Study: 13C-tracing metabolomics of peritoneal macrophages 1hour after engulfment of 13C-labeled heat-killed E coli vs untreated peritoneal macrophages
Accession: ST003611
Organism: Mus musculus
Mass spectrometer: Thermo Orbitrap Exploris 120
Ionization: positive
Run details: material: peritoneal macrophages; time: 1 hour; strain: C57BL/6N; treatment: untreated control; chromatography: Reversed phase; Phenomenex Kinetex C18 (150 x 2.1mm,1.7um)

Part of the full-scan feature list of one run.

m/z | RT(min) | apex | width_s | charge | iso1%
101.035 | 2.30 | 6.1e5 | 6 | - | -
163.098 | 2.30 | 4.9e5 | 2 | - | -
122.071 | 2.30 | 4.7e5 | 3 | - | -
731.542 | 2.30 | 4.4e5 | 31 | - | -
868.600 | 2.30 | 4.2e5 | 1 | 1 | 56
728.559 | 2.30 | 4.1e5 | 24 | 1 | 49
663.443 | 2.30 | 3.9e5 | 1 | - | -
93.509 | 2.30 | 3.8e5 | 1 | - | -
356.212 | 2.30 | 3.3e5 | 1 | - | -
289.154 | 2.30 | 3.2e5 | 1 | - | -
370.259 | 2.30 | 3.0e5 | 1 | - | -
530.369 | 2.30 | 2.9e5 | 1 | - | -
668.398 | 2.30 | 2.7e5 | 2 | - | -
637.468 | 2.30 | 2.6e5 | 2 | 2 | 79
94.059 | 2.30 | 2.5e5 | 1 | - | -
772.587 | 2.30 | 2.5e5 | 21 | - | -
76.039 | 2.30 | 2.2e5 | 3 | - | -
712.425 | 2.30 | 1.8e5 | 1 | - | -
149.082 | 2.30 | 1.7e5 | 2 | - | -
461.779 | 2.30 | 1.3e5 | 1 | - | -
530.288 | 2.30 | 1.3e6 | 2 | 1 | 30
89.056 | 2.30 | 1.3e6 | 1 | - | -
458.311 | 2.30 | 1.2e6 | 1 | 1 | 32
817.472 | 2.30 | 1.1e6 | 1 | 1 | 48
824.574 | 2.30 | 8.7e5 | 1 | 1 | 47
88.112 | 2.30 | 8.6e5 | 11 | - | -
705.212 | 2.30 | 7.8e5 | 2 | 1 | 44
779.516 | 2.30 | 7.5e5 | 1 | 1 | 39
412.243 | 2.30 | 6.5e5 | 1 | - | -
375.214 | 2.30 | 6.4e5 | 2 | - | -
88.617 | 2.30 | 6.3e5 | 1 | - | -
414.285 | 2.30 | 6.3e5 | 1 | - | -
89.167 | 2.30 | 5.5e5 | 1 | - | -
730.246 | 2.30 | 4.2e5 | 2 | - | -
619.416 | 2.30 | 3.7e5 | 1 | - | -
731.246 | 2.30 | 3.7e5 | 2 | 1 | 48
823.542 | 2.30 | 3.5e5 | 1 | - | -
580.346 | 2.30 | 3.5e5 | 1 | - | -
624.372 | 2.30 | 3.1e5 | 1 | - | -
486.343 | 2.30 | 2.3e5 | 1 | - | -
574.395 | 2.30 | 2.2e5 | 1 | - | -
753.561 | 2.30 | 2.2e5 | 3 | - | -
552.270 | 2.30 | 2.1e5 | 2 | - | -
78.024 | 2.30 | 2.0e5 | 3 | - | -
200.201 | 2.30 | 2.0e5 | 1 | - | -
241.177 | 2.30 | 1.9e5 | 1 | - | -
723.144 | 2.30 | 1.7e5 | 2 | - | -
116.107 | 2.30 | 1.7e5 | 6 | - | -
82.048 | 2.30 | 1.4e5 | 2 | - | -
140.118 | 2.30 | 1.3e5 | 1 | - | -
536.320 | 2.31 | 3.7e5 | 1 | - | -
639.946 | 2.31 | 3.6e5 | 3 | 2 | 93
249.185 | 2.31 | 3.1e5 | 2 | - | -
395.208 | 2.31 | 2.6e5 | 1 | - | -
642.424 | 2.31 | 2.2e5 | 1 | - | -
447.347 | 2.31 | 1.3e5 | 3 | - | -
651.146 | 2.31 | 1.2e5 | 1 | - | -
73.830 | 2.31 | 1.1e6 | 1 | - | -
83.725 | 2.31 | 1.1e6 | 2 | - | -
84.275 | 2.31 | 8.1e5 | 2 | - | -
445.120 | 2.31 | 3.9e5 | 3 | - | -
492.293 | 2.31 | 3.1e5 | 1 | - | -
204.138 | 2.31 | 3.0e5 | 1 | - | -
763.603 | 2.31 | 2.2e5 | 8 | - | -
778.534 | 2.31 | 1.9e5 | 2 | - | -
825.459 | 2.31 | 1.8e5 | 1 | - | -
188.131 | 2.31 | 1.4e5 | 1 | - | -
738.503 | 2.31 | 1.3e5 | 1 | - | -
131.534 | 2.32 | 5.1e5 | 5 | - | -
705.591 | 2.32 | 3.9e5 | 2 | - | -
703.548 | 2.32 | 3.7e5 | 29 | - | -
78.944 | 2.32 | 3.6e5 | 1 | - | -
223.064 | 2.32 | 3.4e5 | 2 | - | -
781.434 | 2.32 | 2.6e5 | 1 | - | -
371.101 | 2.32 | 2.5e5 | 3 | - | -
734.506 | 2.32 | 2.4e5 | 1 | - | -
297.083 | 2.32 | 1.6e5 | 2 | - | -
265.143 | 2.32 | 1.6e5 | 1 | - | -
78.575 | 2.32 | 1.5e5 | 2 | - | -
203.086 | 2.32 | 1.2e5 | 2 | - | -
352.291 | 2.32 | 5.9e5 | 6 | - | -
74.053 | 2.32 | 4.1e5 | 1 | - | -
740.522 | 2.32 | 3.9e5 | 8 | 1 | 50
166.117 | 2.32 | 3.5e5 | 1 | - | -
716.523 | 2.32 | 3.0e5 | 7 | - | -
747.576 | 2.32 | 2.3e5 | 39 | - | -
737.407 | 2.32 | 2.1e5 | 1 | - | -
174.128 | 2.32 | 1.7e5 | 88 | - | -
836.671 | 2.32 | 1.6e5 | 4 | - | -
76.155 | 2.32 | 1.5e5 | 1 | - | -
365.136 | 2.33 | 4.7e5 | 2 | - | -
82.053 | 2.33 | 1.2e5 | 5 | - | -
646.452 | 2.33 | 1.1e6 | 1 | - | -
209.154 | 2.33 | 4.8e5 | 2 | - | -
69.161 | 2.33 | 4.5e5 | 1 | - | -
156.349 | 2.33 | 3.6e5 | 1 | - | -
144.103 | 2.33 | 3.5e5 | 1 | - | -
72.052 | 2.33 | 3.1e5 | 1 | - | -
110.522 | 2.33 | 3.1e5 | 2 | - | -
69.711 | 2.33 | 2.9e5 | 1 | - | -
720.554 | 2.33 | 2.7e5 | 18 | - | -
71.263 | 2.33 | 2.1e5 | 1 | - | -
67.046 | 2.33 | 1.9e5 | 1 | - | -
786.656 | 2.33 | 1.5e5 | 3 | - | -
398.340 | 2.34 | 6.6e5 | 12 | 2 | 47
602.427 | 2.34 | 6.3e5 | 2 | - | -
617.933 | 2.34 | 4.6e5 | 3 | - | -
335.219 | 2.34 | 4.6e5 | 2 | - | -
67.161 | 2.34 | 4.2e5 | 1 | - | -
311.219 | 2.34 | 3.5e5 | 1 | - | -
145.342 | 2.34 | 3.4e5 | 1 | - | -
114.066 | 2.34 | 3.2e5 | 2 | - | -
767.542 | 2.34 | 2.6e5 | 16 | - | -
66.371 | 2.34 | 1.8e5 | 1 | - | -
145.593 | 2.34 | 1.6e5 | 1 | - | -
207.018 | 2.34 | 1.4e5 | 7 | - | -
401.341 | 2.34 | 8.7e5 | 3 | 1 | 23
306.264 | 2.34 | 5.7e5 | 2 | - | -
90.507 | 2.34 | 3.2e5 | 2 | - | -
170.096 | 2.34 | 2.8e5 | 59 | - | -
307.155 | 2.34 | 2.4e5 | 1 | - | -
329.270 | 2.34 | 2.1e5 | 11 | - | -
184.073 | 2.34 | 1.2e5 | 1 | - | -
385.333 | 2.34 | 3.0e5 | 7 | - | -
100.510 | 2.34 | 2.6e5 | 4 | - | -
812.543 | 2.34 | 2.2e5 | 11 | - | -
394.338 | 2.34 | 2.0e5 | 3 | - | -
775.605 | 2.34 | 1.6e5 | 2 | - | -
768.554 | 2.35 | 1.4e6 | 26 | 1 | 68
221.154 | 2.35 | 1.1e6 | 1 | - | -
133.097 | 2.35 | 5.4e5 | 1 | - | -
134.336 | 2.35 | 4.9e5 | 1 | - | -
558.400 | 2.35 | 4.7e5 | 2 | - | -
282.279 | 2.35 | 4.5e5 | 3 | - | -
746.571 | 2.35 | 4.3e5 | 49 | - | -
795.575 | 2.35 | 3.1e5 | 5 | - | -
794.571 | 2.35 | 2.9e5 | 23 | - | -
618.435 | 2.35 | 2.2e5 | 2 | - | -
835.667 | 2.35 | 1.9e5 | 30 | - | -
145.986 | 2.35 | 1.2e5 | 3 | - | -
85.076 | 2.35 | 9.1e5 | 1 | - | -
702.544 | 2.35 | 8.3e5 | 32 | - | -
123.329 | 2.35 | 6.1e5 | 1 | - | -
832.585 | 2.35 | 4.5e5 | 2 | - | -
80.037 | 2.35 | 3.3e5 | 88 | - | -
690.507 | 2.35 | 3.3e5 | 14 | - | -
615.456 | 2.35 | 3.1e5 | 2 | - | -
783.069 | 2.35 | 2.5e5 | 2 | - | -
111.522 | 2.35 | 2.4e5 | 6 | - | -
322.272 | 2.35 | 1.3e5 | 2 | - | -
407.346 | 2.36 | 7.6e5 | 4 | 2 | 51
271.154 | 2.36 | 5.6e5 | 1 | - | -
110.522 | 2.36 | 4.1e5 | 1 | - | -
352.793 | 2.36 | 2.9e5 | 2 | - | -
111.083 | 2.36 | 2.1e5 | 1 | - | -
759.637 | 2.36 | 9.5e4 | 5 | - | -
514.374 | 2.36 | 1.2e6 | 2 | - | -
227.128 | 2.36 | 9.3e5 | 2 | - | -
382.295 | 2.36 | 7.6e5 | 1 | - | -
377.209 | 2.36 | 4.5e5 | 1 | - | -
353.299 | 2.36 | 2.6e5 | 12 | 2 | 72
556.304 | 2.36 | 2.6e5 | 2 | - | -
339.253 | 2.36 | 2.3e5 | 1 | - | -
79.029 | 2.36 | 1.7e5 | 2 | - | -
233.190 | 2.37 | 4.8e5 | 1 | - | -
528.411 | 2.37 | 4.4e5 | 1 | 1 | 43
163.112 | 2.37 | 1.8e5 | 6 | - | -
153.113 | 2.37 | 1.0e6 | 2 | - | -
151.098 | 2.37 | 4.9e5 | 2 | - | -
74.060 | 2.37 | 4.5e5 | 1 | - | -
163.098 | 2.37 | 4.4e5 | 2 | - | -
167.129 | 2.37 | 3.8e5 | 1 | - | -
155.129 | 2.37 | 3.7e5 | 2 | - | -
165.113 | 2.37 | 2.8e5 | 2 | - | -
780.512 | 2.37 | 8.4e4 | 1 | - | -
484.384 | 2.38 | 7.4e5 | 2 | 1 | 25
489.340 | 2.38 | 5.2e5 | 2 | 1 | 27
593.442 | 2.38 | 4.4e5 | 2 | 2 | 70
88.076 | 2.38 | 3.3e5 | 83 | - | -
108.068 | 2.38 | 8.8e4 | 3 | - | -
445.314 | 2.38 | 1.4e6 | 1 | 1 | 21
279.159 | 2.38 | 1.3e6 | 2 | - | -
440.358 | 2.38 | 9.0e5 | 1 | 1 | 22
595.920 | 2.38 | 7.3e5 | 2 | 2 | 68
754.537 | 2.38 | 6.6e5 | 13 | - | -
149.023 | 2.38 | 5.3e5 | 2 | - | -
598.398 | 2.38 | 2.7e5 | 3 | 2 | 81
205.086 | 2.38 | 1.6e5 | 1 | - | -
663.889 | 2.38 | 1.6e5 | 1 | 2 | 68
792.552 | 2.38 | 9.2e4 | 6 | - | -
112.520 | 2.38 | 7.6e4 | 5 | - | -
506.288 | 2.38 | 2.4e5 | 2 | 1 | 30
641.876 | 2.38 | 1.9e5 | 1 | - | -
736.485 | 2.38 | 1.6e5 | 2 | - | -
111.522 | 2.38 | 1.5e5 | 2 | - | -
81.395 | 2.38 | 1.2e5 | 24 | - | -
291.229 | 2.38 | 1.1e5 | 1 | - | -
818.607 | 2.38 | 8.6e4 | 10 | 1 | 67
195.174 | 2.38 | 8.3e4 | 1 | - | -
258.243 | 2.38 | 7.9e4 | 3 | - | -
